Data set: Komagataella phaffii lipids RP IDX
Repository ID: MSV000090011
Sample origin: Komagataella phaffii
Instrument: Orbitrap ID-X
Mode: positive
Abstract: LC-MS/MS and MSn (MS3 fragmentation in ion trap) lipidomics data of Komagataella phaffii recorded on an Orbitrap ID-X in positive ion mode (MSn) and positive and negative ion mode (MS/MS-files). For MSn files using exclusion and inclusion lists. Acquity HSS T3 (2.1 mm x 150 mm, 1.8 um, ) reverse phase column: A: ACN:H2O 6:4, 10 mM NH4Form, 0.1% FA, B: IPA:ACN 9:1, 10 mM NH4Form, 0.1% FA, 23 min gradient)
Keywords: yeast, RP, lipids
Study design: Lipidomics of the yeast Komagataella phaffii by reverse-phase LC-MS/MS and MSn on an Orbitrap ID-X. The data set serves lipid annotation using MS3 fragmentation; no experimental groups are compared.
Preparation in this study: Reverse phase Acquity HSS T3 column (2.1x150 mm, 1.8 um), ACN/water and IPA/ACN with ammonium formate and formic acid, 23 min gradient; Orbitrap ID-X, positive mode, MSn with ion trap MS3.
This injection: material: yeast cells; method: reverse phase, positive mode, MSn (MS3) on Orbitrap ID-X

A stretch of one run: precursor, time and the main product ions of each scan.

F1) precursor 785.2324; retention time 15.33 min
92.9304 20
102.0575 25
129.9899 33
145.1071 34
145.9725 36
184.0731 89
243.7905 40
245.0305 43
289.6908 49
348.6807 49
376.6542 42
648.5150 100
649.5173 79

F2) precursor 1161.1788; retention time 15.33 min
833.0380 2
879.0720 4
951.9821 4
952.9700 11
966.0060 3
967.0500 20
1038.9620 3
1039.3590 3
1040.2400 12
1041.1340 80
1042.2001 6
1055.1051 14
1055.5471 2
1056.1630 3
1072.1541 3
1128.1400 5
1128.5710 3
1129.1300 100
1129.6691 3
1130.1061 6
1145.0901 9

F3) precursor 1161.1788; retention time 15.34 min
167.0553 68
170.1165 27
201.9560 39
211.8936 36
239.0942 100
240.0956 34
299.0612 45
385.0759 34
418.9950 60
475.0000 34
583.8124 39
610.9859 43
670.9564 45
730.9180 49
743.9692 35
790.8868 43
864.9072 91
878.9528 43
938.1353 34
939.5560 33
1037.0682 33

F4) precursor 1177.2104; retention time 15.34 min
893.1510 2
964.9310 2
966.0810 6
967.0400 19
981.1350 3
1041.1479 2
1053.1820 4
1054.0770 14
1054.5851 5
1055.0880 100
1055.5160 5
1056.1310 8
1069.1130 5
1069.7490 3
1070.2120 12
1071.1021 97
1071.7200 3
1072.1920 6
1143.2001 18
1160.1660 3
1161.1381 13
1161.8700 2

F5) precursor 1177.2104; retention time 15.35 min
120.8570 14
123.1027 16
127.1198 14
149.0251 17
162.8713 22
167.0551 82
197.1773 20
203.9946 19
207.8729 21
225.0434 25
239.0948 95
299.0616 30
359.0277 35
367.1285 23
415.0427 22
418.9938 39
475.0019 31
536.9672 25
594.9315 24
670.9533 62
743.9722 26
744.9727 61
789.8812 34
790.8872 100
804.9379 42
878.9579 75

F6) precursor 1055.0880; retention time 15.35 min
147.1600 34
148.9761 26
150.0440 18
151.0010 11
207.0671 10
221.0581 63
239.0340 17
281.2590 23
284.9920 16
299.0670 10
363.0840 11
400.7840 10
401.0940 35
401.9010 17
460.9401 53
461.7920 12
534.9250 28
535.6350 21
536.1830 28
536.9120 16
537.6870 10
592.7150 11
595.1950 15
595.9960 15
654.0410 16
654.9350 11
657.6910 12
669.0120 10
671.1210 14
715.8090 18
716.1250 12
716.9670 13
774.8410 31
789.8640 35
790.9490 100
791.8650 18

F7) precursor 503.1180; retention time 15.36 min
72.9991 31
147.0320 23
149.0390 52
220.9550 20
239.1630 5
265.1040 3
281.0530 100
282.0760 2
298.2791 3
298.8160 7
299.1890 12
325.1250 2
326.8810 35
340.9590 13
344.9290 12
399.0540 3
415.0790 15

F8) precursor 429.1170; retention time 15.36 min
73.0090 89
90.9630 6
147.0071 33
149.0100 58
167.0870 2
206.9060 3
225.1771 4
284.9380 2
324.9920 28
341.0000 100
359.0340 28

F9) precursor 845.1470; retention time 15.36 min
147.1051 33
149.0840 57
167.0121 3
207.0520 4
221.1301 46
224.9870 8
239.0340 5
266.9050 3
280.9990 20
285.0000 3
298.9281 3
299.2380 3
325.0521 2
326.8750 7
340.9160 3
341.2840 2
345.0010 2
354.8760 4
400.9970 25
460.9370 25
461.4980 3
535.0380 75
535.9391 6
580.8850 4
594.9110 52
595.9970 4
652.9660 12
668.6021 2
668.9860 100
669.8931 9

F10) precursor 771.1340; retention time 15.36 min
146.9840 18
149.1221 36
206.9780 2
220.7460 3
221.0500 17
280.9960 9
284.9510 2
298.9061 3
327.1370 2
341.2071 3
400.9310 8
460.9450 37
533.0120 2
534.9370 7
594.9250 100
595.6331 6
596.0671 5
597.3171 4
666.9681 2

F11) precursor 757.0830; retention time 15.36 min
147.0151 7
149.0310 19
206.8150 2
221.1181 4
267.0470 2
281.0360 15
326.9270 6
341.0190 2
400.9840 15
460.6500 2
461.2600 2
535.0571 45
536.4160 2
594.8530 6
652.9350 9
653.4880 2
668.6201 4
669.0200 100
669.8020 4
670.1680 7

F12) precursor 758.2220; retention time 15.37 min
91.0573 3
149.0448 10
167.0554 16
221.0844 11
225.0428 12
239.0950 23
281.0512 15
285.0097 4
295.1033 3
299.0617 100
341.0182 8
344.9766 7
355.0700 30
359.0285 51
415.0368 37
429.0887 29
475.0033 3
503.1073 14
